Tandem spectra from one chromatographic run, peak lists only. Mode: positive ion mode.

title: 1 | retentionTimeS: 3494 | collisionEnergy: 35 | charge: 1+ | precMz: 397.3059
#M/Z	Int.
361.353	18.5
379.305	100.0

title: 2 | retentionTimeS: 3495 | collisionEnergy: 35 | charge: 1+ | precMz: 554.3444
#M/Z	Int.
183.963	86.1
518.112	3.3
535.427	9.3
536.414	100.0

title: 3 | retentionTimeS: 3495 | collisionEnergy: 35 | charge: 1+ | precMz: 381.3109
#M/Z	Int.
363.320	100.0

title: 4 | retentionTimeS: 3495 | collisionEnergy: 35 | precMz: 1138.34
#M/Z	Int.
516.068	3.4
630.167	2.0
965.539	4.4
973.565	3.9
980.557	4.3
1004.775	2.8
1009.061	65.1
1009.717	27.0
1012.794	5.5
1033.152	54.1
1033.789	46.4
1034.671	2.7
1039.987	3.8
1041.008	2.7
1045.995	8.0
1046.639	3.3
1050.102	5.8
1054.421	21.9
1055.039	26.7
1057.241	7.7
1061.572	79.7
1062.268	8.0
1082.952	13.4
1083.668	14.7
1085.516	2.6
1089.883	100.0
1090.620	2.8
1107.106	20.3
1107.878	4.2
1111.632	53.3
1112.552	6.8
1122.786	2.7

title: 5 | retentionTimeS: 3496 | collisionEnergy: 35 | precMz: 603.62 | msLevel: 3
#M/Z	Int.
253.077	20.1
279.289	30.1
319.258	80.5
339.235	26.1
341.344	82.7
487.550	100.0
529.744	38.0
552.366	28.1

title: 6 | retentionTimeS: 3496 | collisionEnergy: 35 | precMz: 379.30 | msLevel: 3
#M/Z	Int.
292.261	6.8
332.336	6.8
361.305	100.0
362.288	7.7

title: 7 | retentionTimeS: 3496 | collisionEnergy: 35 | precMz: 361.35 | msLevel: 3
#M/Z	Int.
131.897	2.8
230.996	4.4
274.870	11.0
332.406	100.0
333.276	8.0
344.329	3.3

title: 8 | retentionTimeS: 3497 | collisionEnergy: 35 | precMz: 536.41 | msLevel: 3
#M/Z	Int.
261.502	49.6
279.193	100.0
323.491	42.3
343.512	22.3

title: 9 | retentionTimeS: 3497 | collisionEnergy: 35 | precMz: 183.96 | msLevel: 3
#M/Z	Int.
60.146	12.2
86.013	100.0
125.149	9.4
166.055	16.7

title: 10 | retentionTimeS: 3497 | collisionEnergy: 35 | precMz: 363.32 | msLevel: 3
#M/Z	Int.
185.035	2.5
187.141	3.1
229.189	5.1
231.149	2.8
247.174	5.9
257.210	26.7
266.257	2.1
274.274	8.8
275.225	2.7
276.303	2.8
292.251	2.8
318.470	3.4
328.335	34.6
345.341	31.1
346.369	100.0

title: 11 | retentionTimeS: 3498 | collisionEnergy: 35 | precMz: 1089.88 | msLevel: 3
#M/Z	Int.
1009.267	91.8
1032.826	42.4
1039.720	100.0

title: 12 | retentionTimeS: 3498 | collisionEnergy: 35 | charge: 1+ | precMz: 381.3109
#M/Z	Int.
363.322	100.0

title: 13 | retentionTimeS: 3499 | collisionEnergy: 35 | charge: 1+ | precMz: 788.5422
#M/Z	Int.
603.560	100.0
604.216	2.2
617.223	2.5
770.406	2.2

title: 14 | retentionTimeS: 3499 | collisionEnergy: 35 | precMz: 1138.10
#M/Z	Int.
421.179	2.6
516.408	4.3
517.250	3.2
525.425	8.2
537.557	3.6
630.569	2.3
728.872	7.5
775.117	2.7
830.646	3.8
903.960	3.0
931.421	5.7
955.831	5.8
966.341	12.2
993.728	2.4
1005.200	3.8
1008.972	100.0
1009.849	2.9
1012.857	5.5
1022.695	3.0
1033.487	54.6
1034.236	2.8
1046.419	4.3
1054.767	60.1
1061.547	48.0
1062.165	14.1
1065.665	8.2
1082.881	13.5
1083.903	10.2
1089.797	64.5
1107.159	44.6
1108.138	3.4
1109.882	4.1
1111.649	42.5
1120.935	2.7

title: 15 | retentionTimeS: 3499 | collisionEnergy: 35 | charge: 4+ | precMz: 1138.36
#M/Z	Int.
1009.383	47.1
1026.394	17.8
1033.246	30.6
1033.920	13.2
1054.615	30.2
1061.573	46.5
1085.603	8.8
1089.971	55.9
1107.737	12.0
1112.016	19.2
1274.137	10.1
1307.108	68.6
1307.978	13.6
1344.933	46.3
1345.575	100.0
1415.337	85.8
1851.850	11.1
1857.414	16.8
1864.454	7.9
1866.315	13.0
1902.850	16.2
1933.184	19.3
1957.215	16.9
1958.200	13.8
1961.726	24.0
1962.905	31.8
1972.226	18.6
1976.365	10.4
1978.698	23.4
1980.922	13.5
1982.251	16.4
1989.104	16.4
1990.472	78.3
1995.600	34.3
1997.126	25.8
1998.823	35.3

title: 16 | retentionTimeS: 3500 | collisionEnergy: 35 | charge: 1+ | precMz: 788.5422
#M/Z	Int.
603.678	37.2
604.641	100.0
630.425	2.1
673.096	3.1
732.449	4.6
740.939	4.2
742.389	2.1
757.533	4.8
775.194	3.3

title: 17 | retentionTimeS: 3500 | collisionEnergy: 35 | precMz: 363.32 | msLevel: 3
#M/Z	Int.
132.926	2.4
167.835	2.1
184.982	3.1
199.164	2.1
215.000	3.7
229.303	9.9
232.193	2.2
247.151	2.7
257.237	31.1
264.250	2.4
274.393	3.8
291.135	3.5
300.100	2.2
317.459	2.0
318.476	3.7
327.719	3.9
328.425	25.6
345.311	36.7
346.320	100.0

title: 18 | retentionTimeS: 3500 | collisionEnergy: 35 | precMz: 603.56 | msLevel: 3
#M/Z	Int.
175.187	47.0
191.456	14.8
243.397	43.1
263.317	53.6
265.249	86.6
301.435	100.0
319.337	22.9
335.336	14.8
339.387	48.5
358.605	30.6
432.440	32.0

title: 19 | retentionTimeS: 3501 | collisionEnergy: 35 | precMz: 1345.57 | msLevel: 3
#M/Z	Int.
452.388	4.1
513.329	6.1
586.477	6.8
640.074	3.3
685.638	6.4
784.458	11.0
944.736	3.3
965.592	25.4
966.716	5.9
967.426	5.0
999.600	9.0
1013.507	5.7
1046.393	12.5
1057.972	11.3
1086.831	4.6
1182.748	4.9
1205.967	9.1
1218.386	5.9
1219.811	6.2
1241.128	32.9
1254.219	12.0
1265.147	21.1
1267.087	21.9
1268.646	4.3
1269.918	8.9
1274.395	100.0
1283.686	5.0
1291.732	8.7
1302.822	23.4
1304.607	4.4
1307.286	76.4
1311.483	67.0
1312.530	41.5
1318.502	9.6
1330.547	8.4
1331.429	7.8

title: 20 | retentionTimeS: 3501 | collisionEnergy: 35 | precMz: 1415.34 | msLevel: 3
#M/Z	Int.
507.545	22.1
638.537	17.5
795.721	28.6
898.503	18.3
965.195	16.1
965.864	7.0
966.565	7.3
1185.752	6.5
1186.746	4.0
1263.347	16.2
1273.828	12.0
1306.873	100.0
1314.508	15.2
1338.898	24.7
1339.567	16.7
1344.738	27.3
1360.156	16.8
1377.653	29.4
1378.762	25.1

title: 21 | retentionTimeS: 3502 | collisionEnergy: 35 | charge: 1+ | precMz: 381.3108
#M/Z	Int.
363.322	100.0

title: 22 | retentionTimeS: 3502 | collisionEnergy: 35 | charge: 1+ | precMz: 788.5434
#M/Z	Int.
603.060	9.7
603.675	100.0
752.165	5.0

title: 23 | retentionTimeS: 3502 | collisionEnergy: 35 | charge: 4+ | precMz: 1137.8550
#M/Z	Int.
965.538	10.3
1009.130	41.9
1012.749	15.5
1033.299	52.8
1050.234	10.6
1054.813	25.3
1061.619	72.4
1089.733	63.8
1103.295	8.6
1107.183	15.1
1111.741	15.6
1273.846	10.8
1306.728	37.4
1307.357	52.9
1344.743	54.9
1345.364	100.0
1415.019	43.8
1452.881	13.6
1847.095	8.4
1927.351	6.9
1929.432	10.7
1930.474	38.7
1942.680	16.4
1963.529	12.8
1968.683	7.4
1973.847	15.7
1977.822	33.6
1979.817	30.0
1984.398	50.0
1986.195	12.6
1987.159	16.2
1990.719	11.9
1991.960	7.1
1994.118	12.4
1997.869	62.0
1999.306	20.3

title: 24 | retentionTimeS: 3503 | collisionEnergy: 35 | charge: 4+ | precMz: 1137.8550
#M/Z	Int.
1009.420	44.5
1033.286	29.0
1034.041	14.1
1046.067	8.9
1054.695	20.3
1055.343	8.0
1061.667	69.5
1083.542	13.4
1084.610	6.6
1090.049	74.5
1100.675	5.3
1107.437	26.2
1108.170	5.9
1111.966	46.1
1241.290	9.9
1274.288	6.5
1301.482	4.9
1306.840	24.2
1307.459	40.4
1308.068	13.2
1345.015	62.5
1345.637	100.0
1415.379	45.1
1416.152	15.4
1453.024	27.0
1453.801	5.6
1856.816	8.2
1917.620	11.9
1955.853	9.6
1965.122	18.6
1971.075	5.5
1980.548	13.4
1981.314	37.9
1984.040	9.2
1990.667	39.8
1999.300	11.8

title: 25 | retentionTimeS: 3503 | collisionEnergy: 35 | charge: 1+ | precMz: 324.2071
#M/Z	Int.
212.134	2.3
268.159	100.0

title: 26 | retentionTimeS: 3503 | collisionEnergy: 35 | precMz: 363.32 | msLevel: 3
#M/Z	Int.
168.005	2.0
182.237	2.5
189.151	2.8
229.331	8.0
247.152	4.6
257.242	31.1
274.224	4.3
275.252	2.1
276.457	2.4
292.325	2.8
318.357	2.9
328.358	23.1
345.287	24.6
346.401	100.0

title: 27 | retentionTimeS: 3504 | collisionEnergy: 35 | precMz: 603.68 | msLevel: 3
#M/Z	Int.
191.023	18.2
247.445	17.5
265.376	63.0
267.216	100.0
301.272	23.6
303.484	28.6
319.287	46.0
323.627	23.2
341.284	37.8
443.435	12.1
511.722	14.9

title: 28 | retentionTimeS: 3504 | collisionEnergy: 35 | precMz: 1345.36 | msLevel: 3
#M/Z	Int.
415.196	2.2
572.278	2.7
685.001	9.9
897.979	6.9
929.757	2.5
965.626	31.3
1027.479	5.7
1045.648	8.9
1068.919	3.1
1073.854	6.9
1083.393	2.9
1126.746	6.2
1155.411	14.6
1204.762	25.8
1231.692	28.5
1234.924	18.8
1241.009	61.7
1243.343	8.6
1251.739	8.0
1254.245	27.0
1269.986	2.7
1273.935	45.8
1274.858	6.9
1283.746	5.3
1289.194	6.2
1295.220	2.9
1296.558	2.7
1307.135	62.2
1311.381	100.0
1312.599	8.9
1325.010	6.8
1326.874	8.2
1330.580	5.7

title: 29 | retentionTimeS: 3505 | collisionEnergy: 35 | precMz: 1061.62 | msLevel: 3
#M/Z	Int.
689.653	14.3
980.583	42.5
1005.034	7.4
1005.931	17.0
1009.189	100.0
1026.316	10.4
1033.315	36.8
1051.604	20.3

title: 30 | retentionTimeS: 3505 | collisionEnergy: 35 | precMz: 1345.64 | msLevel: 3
#M/Z	Int.
671.315	10.9
684.220	14.7
716.532	3.3
853.989	8.5
868.664	8.3
877.771	9.7
893.828	6.4
894.815	33.5
898.593	3.1
900.682	6.1
905.816	8.1
919.911	3.3
965.666	17.5
1046.270	15.6
1083.853	58.7
1087.145	11.2
1087.859	13.5
1114.762	11.2
1117.010	14.4
1126.737	5.2
1153.902	3.3
1170.241	10.3
1178.772	11.0
1205.151	15.7
1209.493	9.8
1218.354	11.3
1227.286	26.9
1241.307	51.2
1254.679	12.6
1264.708	32.1
1268.153	20.2
1269.074	19.5
1274.260	100.0
1311.838	60.6
1312.845	3.6
1323.743	23.0

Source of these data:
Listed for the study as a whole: food metagenome, blank sample
MS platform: LTQ-FT (Thermo Fisher Scientific)
Sample: organism: food metagenome; food: Bread
Dataset: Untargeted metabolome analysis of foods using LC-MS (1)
